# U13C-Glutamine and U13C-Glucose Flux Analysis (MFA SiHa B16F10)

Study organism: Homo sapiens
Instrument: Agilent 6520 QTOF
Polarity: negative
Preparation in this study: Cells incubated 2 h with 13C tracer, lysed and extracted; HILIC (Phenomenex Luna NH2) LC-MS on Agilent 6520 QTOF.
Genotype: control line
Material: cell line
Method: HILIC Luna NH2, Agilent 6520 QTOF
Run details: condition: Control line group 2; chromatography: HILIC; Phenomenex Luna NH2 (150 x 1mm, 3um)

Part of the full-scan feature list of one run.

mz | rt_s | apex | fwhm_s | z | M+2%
211.077 | 429 | 3.4e3 | 94 | - | -
768.544 | 429 | 2.3e3 | 48 | 1 | -
155.946 | 429 | 1.6e3 | 138 | - | -
359.121 | 430 | 1.1e3 | 9 | - | -
716.522 | 431 | 3.4e3 | 44 | 1 | -
229.092 | 431 | 1.9e3 | 18 | - | -
320.130 | 431 | 1.1e3 | 9 | - | -
359.116 | 432 | 1.2e3 | 22 | - | -
744.548 | 433 | 1.4e3 | 67 | - | -
209.067 | 433 | 1.0e3 | 18 | - | -
228.161 | 434 | 1.1e3 | 21 | - | -
208.070 | 435 | 2.3e3 | 230 | - | -
227.200 | 435 | 2.0e3 | 126 | - | -
774.544 | 435 | 1.7e3 | 44 | - | -
848.609 | 435 | 1.2e3 | 80 | - | -
745.550 | 437 | 1.2e3 | 42 | - | -
534.221 | 438 | 3.4e3 | 41 | - | -
514.282 | 438 | 1.1e3 | 28 | - | -
775.549 | 438 | 1.0e3 | 19 | - | -
243.178 | 439 | 2.6e3 | 24 | - | -
808.515 | 439 | 2.2e3 | 22 | 1 | -
258.922 | 439 | 1.3e3 | 25 | - | -
849.600 | 439 | 1.1e3 | 60 | 1 | -
795.561 | 439 | 1.1e3 | 31 | - | -
197.018 | 439 | 1.0e3 | 22 | - | -
160.042 | 440 | 3.8e3 | 20 | 1 | -
291.098 | 440 | 1.3e3 | 9 | - | -
117.061 | 441 | 1.2e3 | 12 | - | -
291.102 | 441 | 1.1e3 | 52 | - | -
942.655 | 441 | 1.1e3 | 42 | - | -
438.171 | 442 | 2.5e3 | 45 | - | -
360.128 | 442 | 1.7e3 | 63 | - | -
847.611 | 443 | 2.2e3 | 81 | - | -
202.103 | 443 | 1.7e3 | 10 | - | -
74.025 | 443 | 1.7e3 | 20 | - | -
171.136 | 443 | 1.2e3 | 71 | - | -
174.055 | 444 | 1.3e3 | 26 | - | -
391.133 | 444 | 1.3e3 | 6 | - | -
776.561 | 444 | 1.0e3 | 16 | - | -
616.429 | 445 | 1.4e3 | 26 | 1 | -
459.150 | 445 | 1.1e3 | 17 | - | -
336.898 | 446 | 1.3e3 | 96 | - | -
825.594 | 446 | 1.0e3 | 7 | - | -
194.938 | 446 | 1.0e3 | 21 | - | -
448.304 | 448 | 3.7e3 | 26 | 1 | -
289.061 | 448 | 1.6e3 | 16 | - | -
400.097 | 448 | 1.0e3 | 17 | - | -
939.644 | 449 | 1.8e3 | 54 | - | -
618.431 | 449 | 1.3e3 | 21 | - | -
640.224 | 449 | 1.1e3 | 42 | - | -
758.500 | 450 | 1.7e3 | 29 | - | -
466.169 | 450 | 1.1e3 | 30 | - | -
1176.237 | 451 | 4.1e3 | 4 | - | -
967.999 | 451 | 1.9e3 | 40 | - | -
691.976 | 451 | 1.6e3 | 8 | - | -
284.266 | 451 | 1.5e3 | 74 | - | -
237.092 | 451 | 1.4e3 | 5 | - | -
528.232 | 451 | 1.4e3 | 19 | - | -
261.059 | 451 | 1.3e3 | 10 | - | -
156.944 | 451 | 1.3e3 | 72 | - | -
119.133 | 451 | 1.0e3 | 11 | - | -
844.606 | 452 | 3.5e3 | 78 | 1 | -
433.073 | 452 | 3.0e3 | 22 | 1 | -
265.002 | 452 | 1.1e3 | 9 | - | -
280.025 | 453 | 1.8e3 | 28 | - | -
940.646 | 453 | 1.2e3 | 42 | 1 | -
272.099 | 453 | 1.1e3 | 13 | - | -
117.056 | 454 | 2.1e3 | 20 | - | -
290.991 | 454 | 1.2e3 | 23 | - | -
421.077 | 455 | 1.6e3 | 30 | - | -
485.080 | 456 | 2.6e3 | 23 | - | -
846.598 | 456 | 1.8e3 | 73 | - | -
280.023 | 456 | 1.6e3 | 5 | - | -
262.068 | 457 | 3.1e3 | 59 | - | -
487.078 | 457 | 2.8e3 | 22 | 1 | -
228.160 | 457 | 2.8e3 | 22 | - | -
78.918 | 457 | 2.4e3 | 22 | - | -
80.916 | 457 | 2.3e3 | 21 | - | -
295.999 | 457 | 1.5e3 | 34 | - | -
784.516 | 457 | 1.4e3 | 34 | - | -
565.058 | 457 | 1.2e3 | 24 | - | -
336.898 | 457 | 1.1e3 | 57 | - | -
203.071 | 457 | 1.1e3 | 5 | - | -
811.532 | 458 | 3.5e3 | 40 | - | -
435.073 | 458 | 2.7e3 | 23 | - | -
176.981 | 458 | 1.5e3 | 42 | - | -
530.230 | 458 | 1.3e3 | 19 | - | -
148.041 | 458 | 1.1e3 | 47 | - | -
218.021 | 459 | 3.3e3 | 64 | - | -
728.544 | 459 | 2.2e3 | 30 | 1 | 62
158.081 | 459 | 1.8e3 | 31 | - | -
726.536 | 459 | 1.6e3 | 34 | 1 | -
292.986 | 459 | 1.2e3 | 25 | - | -
681.157 | 459 | 1.2e3 | 22 | - | -
486.085 | 459 | 1.1e3 | 24 | - | -
389.037 | 460 | 1.3e3 | 27 | - | -
278.044 | 463 | 1.3e3 | 37 | - | -
285.044 | 463 | 1.2e3 | 54 | - | -
479.170 | 464 | 1.1e3 | 17 | 1 | -
126.004 | 465 | 2.3e3 | 14 | - | -
